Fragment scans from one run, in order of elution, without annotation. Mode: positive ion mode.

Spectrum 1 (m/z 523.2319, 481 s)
strong (>30%): 465.2039 477.7120 504.1981 505.0637 506.2579
medium (5-30%): 202.1123 210.2219 239.2799 247.0157 265.2387 283.0903 291.0845 309.0634 323.1855 357.0022 372.0516 393.1268 406.2491 424.2166 429.2638 434.2911 439.1398 442.2170 447.1574 449.5447 459.9173 461.1175 463.0499 466.4242 478.3813 479.1749 480.2796 481.3856 488.0812 491.1599 521.6881

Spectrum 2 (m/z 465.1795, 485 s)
strong (>30%): 387.1324 409.0716 433.1578
medium (5-30%): 258.9773 387.9991 447.4207 448.2706
weak (<5%): 212.9873 331.1441 369.2250 377.1094 420.2482 434.2453 446.4751

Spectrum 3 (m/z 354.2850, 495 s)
strong (>30%): 103.0408 175.0764 337.2317
medium (5-30%): 309.3003 336.4012
weak (<5%): 119.0743 192.1524 255.1016 267.0707 291.2843 301.2286 319.3221 338.1595

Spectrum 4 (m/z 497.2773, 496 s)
strong (>30%): 111.0536 419.2343 434.4274 441.1430 452.4738 465.3625 479.4309
medium (5-30%): 197.0466 301.2637 325.1106 337.8432 357.3029 366.3460 367.0291 379.2668 381.3464 383.2243 397.3452 398.0078 401.2472 423.4599 431.8454 433.3293 435.1397 437.8097 439.2529 440.2426 447.1565 453.1240 453.9575 463.6759 466.2543 467.0009 471.6781 480.4383 488.3507

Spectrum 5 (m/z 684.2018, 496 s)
strong (>30%): 149.0447 221.0838 225.0426 285.0094 341.0175 355.0692 359.0280
medium (5-30%): 167.0544 223.0624 239.0945 266.9978 281.0518 299.0619 324.9865 400.9852 418.9946
weak (<5%): 182.8833 214.7930 221.8741 303.0251 361.3379 429.0861 445.1500 520.1696 576.9673 587.5437 662.7629

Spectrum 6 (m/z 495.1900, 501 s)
strong (>30%): 313.1196 369.1826 439.1276 495.1898
medium (5-30%): 127.0154 179.0463 181.0258 195.0416 209.0571 283.1092
weak (<5%): 227.0460 231.0785 239.0484 255.1691 339.1712 383.0650 387.1945 409.1212 433.1539 465.1808

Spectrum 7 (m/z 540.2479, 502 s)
strong (>30%): 369.1825 439.1277 495.1899
medium (5-30%): 181.0259 283.1089 313.1197
weak (<5%): 127.0155 179.0464 195.0415 209.0569 257.0565 301.0590 339.1706 383.0652 465.1788

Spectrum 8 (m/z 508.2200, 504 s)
strong (>30%): 463.2131
medium (5-30%): 122.0565 421.3661 445.4279 490.4318
weak (<5%): 115.0449 123.0257 157.0629 183.1754 184.1857 199.0819 243.1484 346.2750 350.3412 367.4454 369.2439 422.6770 427.3373 432.4137 448.1101 449.9823 462.1123 464.2858 465.5710 472.2575 489.4029 491.3416 498.9350

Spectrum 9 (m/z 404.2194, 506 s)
strong (>30%): 341.2227 359.2541 386.2350 387.2852
medium (5-30%): 113.1199 123.0432 169.1300 183.1153 227.0983 241.2854 247.2822 251.2130 269.2070 270.2105 274.3190 281.1906 293.3515 307.3162 323.3003 325.2532 326.2256 327.3760 330.2208 344.2668 358.1878 360.0336 363.9556 369.2772 372.2764 389.3328 395.9028
weak (<5%): 125.1302 139.0092 312.2550 319.0592 333.3155

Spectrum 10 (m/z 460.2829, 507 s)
strong (>30%): 397.2701 415.1804
medium (5-30%): 123.0874 243.1165 337.1536 339.0778 355.2878 357.2309 363.2821 379.1769 381.2029 387.2088 399.4611 400.3694 415.8051 442.1882 443.3132
weak (<5%): 113.1072 169.1159 184.9836 203.0268 229.1070 269.1722 297.2421 330.2439 347.3204 367.2190 383.1873 384.1776 396.1822 401.9075 403.0959 404.3040 407.2540 418.8153 425.0268

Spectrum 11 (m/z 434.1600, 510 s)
strong (>30%): 389.1884
medium (5-30%): 279.1126 321.0996 321.9775 322.9366 336.1945 377.0772 378.0818 388.2122 390.1706 416.3367 434.1567
weak (<5%): 169.0964 205.0704 216.1355 222.9957 224.0682 245.0099 246.0040 272.2530 280.1262 324.9301 337.1440 353.2074 371.1804 374.2735 378.9960 387.2617 398.4848 415.4640 417.3898

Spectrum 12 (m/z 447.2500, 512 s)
strong (>30%): 289.0018 391.0735
medium (5-30%): 141.1342 307.1686 431.0562
weak (<5%): 99.1042 148.9918 366.3015 370.8289 384.2955 387.2191 392.0543 402.2508 429.2965 430.1969

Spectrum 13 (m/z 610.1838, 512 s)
strong (>30%): 285.0097 355.0697
medium (5-30%): 115.1230 149.0448 221.0841 239.0949 266.9995 281.0511 299.0619 344.9763 400.9846 415.0366 418.9948 425.3255
weak (<5%): 116.1263 147.0658 167.0556 225.0435 326.9660 359.0264 373.0781 489.0531

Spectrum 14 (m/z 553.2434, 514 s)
strong (>30%): 495.2473
medium (5-30%): 195.0108 369.2831 463.3899 465.2328 492.6706 497.0776 507.8816 535.3954 536.2480
weak (<5%): 123.0797 211.0217 235.2771 239.1078 267.1208 309.3377 321.1945 325.0487 335.3167 353.1312 370.2435 384.2108 417.2189 423.2607 435.0147 444.1198 454.2658 455.8795 467.0862 468.8984 490.3689 493.3043 508.9874 515.0659 534.5322 544.8823

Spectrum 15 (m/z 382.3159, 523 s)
strong (>30%): 103.0627 175.0550
medium (5-30%): 301.2458 319.2509 337.0942 364.3680 365.2885
weak (<5%): 95.0611 115.0966 119.0799 220.2031 221.1254 263.0267 269.1199 284.0604 287.1784 307.3358 309.0840 322.1835 323.1192 329.2041 334.1006 335.1398 337.7476 346.0178 347.3073 349.8728

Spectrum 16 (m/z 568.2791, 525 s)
strong (>30%): 495.1290 550.3949
medium (5-30%): 487.3136 505.4269 510.5187 523.1370 524.0545 551.5879
weak (<5%): 149.9975 155.0298 184.0312 206.9962 219.0905 285.1601 291.3492 353.1522 380.2071 383.2943 393.2848 425.3848 429.2490 430.3936 440.1191 457.4424 463.3548 470.4471 473.8330 481.2955 482.3704 491.2146 496.1581 509.2252 511.4323 525.1418 531.9211 533.3032

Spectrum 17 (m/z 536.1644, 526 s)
strong (>30%): 149.0448 281.0511 299.0618 415.0366
medium (5-30%): 147.0657 167.0553 184.0733 221.0840 223.0635 239.0948 326.9650 341.0180 344.9763 359.0286
weak (<5%): 104.1070 225.0426 283.0314 297.0829 355.0694 503.1028

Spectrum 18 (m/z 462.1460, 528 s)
strong (>30%): 445.0968
medium (5-30%): 399.3088 407.1519 417.2293 444.0338
weak (<5%): 123.0999 155.1167 169.0406 215.1515 309.2660 363.2145 365.1736 374.4164 381.3687 383.1755 387.2460 388.3869 398.3955 400.1778 402.2176 405.2082 406.1887 416.2486 446.2615

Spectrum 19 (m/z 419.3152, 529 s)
strong (>30%): 245.0933
medium (5-30%): 149.0233 189.0312 301.1556
weak (<5%): 91.9274 132.1617 189.8567 283.1244 284.7781 386.7327

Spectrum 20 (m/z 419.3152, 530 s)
strong (>30%): 127.0324 275.0519 293.0889 301.0954
medium (5-30%): 85.0826 148.9828 245.0458 356.2485 359.0079 363.0636 374.1242 401.3113 402.0989
weak (<5%): 101.1198 112.1400 167.1138 170.1739 216.0282 261.1574 265.2772 276.0875 297.9037 301.9001 303.2021 315.1356 323.9045 343.1440 345.1754 360.2102 361.1586 375.1412 378.3778 381.9709 382.8885 383.9683 385.2718

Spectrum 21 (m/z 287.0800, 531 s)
strong (>30%): 177.0280 269.1835
medium (5-30%): 227.1533 229.1934 231.1942 241.2516 242.1028 243.0754 245.0900 270.2654
weak (<5%): 97.0030 118.9768 147.0929 169.0678 175.0609 176.0192 185.1396 187.1018 189.0855 191.1503 201.2472 202.0741 207.8121 215.2106 219.0715 223.0661 224.9949 244.1477 251.0680

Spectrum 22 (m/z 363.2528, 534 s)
strong (>30%): 99.0949 247.0805 345.2360
medium (5-30%): 149.0470 265.2095 300.2217 303.2443 318.1930 321.9163 346.2516
weak (<5%): 119.9944 123.1041 134.0129 139.1455 144.1264 167.0389 184.1001 200.1409 205.0694 219.1758 228.1612 245.8484 247.8558 251.1466 260.2134 271.2172 286.9713 290.2249 299.2045 304.0070 305.3159 317.1798 319.0513 327.2756 328.3371 331.2749

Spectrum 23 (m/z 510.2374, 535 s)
strong (>30%): 331.1307 387.1934 433.1539 465.1799
medium (5-30%): 369.1827 377.0916 409.1177
weak (<5%): 179.0467 313.1195 321.0291 447.1692

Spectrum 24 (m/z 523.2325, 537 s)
strong (>30%): 463.3583 465.2224 478.2860 504.3731 505.3295
medium (5-30%): 123.0229 193.1670 235.2541 253.1414 291.2679 338.3866 345.2996 364.2874 391.3883 393.3925 402.3228 403.1822 404.2981 405.4709 407.2694 424.2116 432.1788 435.1793 442.2472 447.0301 449.3906 451.9717 459.3490 460.5324 467.0223 468.3029 475.8282 477.2578 479.1102 488.7978 506.1801

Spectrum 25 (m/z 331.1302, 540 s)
strong (>30%): 174.9720 231.0847 275.0237
medium (5-30%): 83.0320 181.0277 227.0305 252.9478 255.0380 271.2673 275.9939 313.1113 331.1328
weak (<5%): 101.0878 176.9703 185.0484 249.0167 253.9024 270.2919 283.0904 286.1734 301.1747 314.1721

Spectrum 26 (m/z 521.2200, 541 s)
strong (>30%): 476.2749 502.7733 503.4615 504.3203
medium (5-30%): 142.1708 151.1072 207.1544 246.1127 282.1361 283.1051 333.1302 341.3474 347.2690 364.2184 380.3146 395.8891 399.9261 403.1378 405.1215 421.9656 423.3398 427.2411 433.1937 444.8579 447.2684 456.0627 457.3471 459.9884 461.4823 464.1220 465.2415 478.3023 485.4121 489.6616 505.3874 512.9659

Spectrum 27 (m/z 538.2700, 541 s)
strong (>30%): 149.0447 281.0509 283.0482 299.0612 300.0623 301.0588 417.0341
medium (5-30%): 104.1069 150.0427 151.0416 167.0551 184.0731 221.0846 223.0655 225.0586 282.0511 343.0154 344.9732 346.9741 360.0318 361.0250 415.0364 416.0377 478.8615 505.1042 520.3364
weak (<5%): 99.0436 120.9188 147.0660 224.0634 239.0945 268.8268 291.1809 344.8734 359.0326 482.9292

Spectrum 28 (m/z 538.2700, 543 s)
strong (>30%): 505.0785 521.1597
medium (5-30%): 281.0791 281.9726 283.0517 493.0628 520.5005
weak (<5%): 417.0755 465.2671 475.4129 502.4467 506.1632 522.2812

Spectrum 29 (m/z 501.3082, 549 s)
strong (>30%): 115.0949 297.2006 438.3793 456.3210 483.3871 484.3636
medium (5-30%): 137.0304 197.0750 295.1450 309.3199 325.2955 329.3797 333.2652 383.2857 384.3617 392.3237 397.4623 413.1121 415.2088 420.3275 421.4614 425.2719 427.3301 437.0623 441.2061 442.1059 445.1222 452.9534 457.2605 458.2898 466.2445 484.9725 495.7296
weak (<5%): 225.1082 396.3513 440.5243

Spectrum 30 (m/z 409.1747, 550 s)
strong (>30%): 364.2742 391.2031 409.1714
medium (5-30%): 98.1040 113.1018 123.9381 173.0855 173.9988 210.2299 241.2608 251.2504 261.0826 263.1634 295.1849 296.1992 303.1565 309.2946 311.7940 319.7479 337.1864 338.1620 345.2202 346.2901 349.4135 350.3498 351.2359 363.3072 365.0691 367.1641 373.2755 374.4542 392.1391
weak (<5%): 231.0310 322.1125 335.2036 367.9132

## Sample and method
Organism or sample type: Mus musculus
Instrument: LTQ Orbitrap Velos
Time: 2 days
Method: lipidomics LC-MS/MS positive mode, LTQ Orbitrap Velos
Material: lung
Title: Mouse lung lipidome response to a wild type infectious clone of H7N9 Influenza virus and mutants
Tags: omics, lipidomics, H7N9
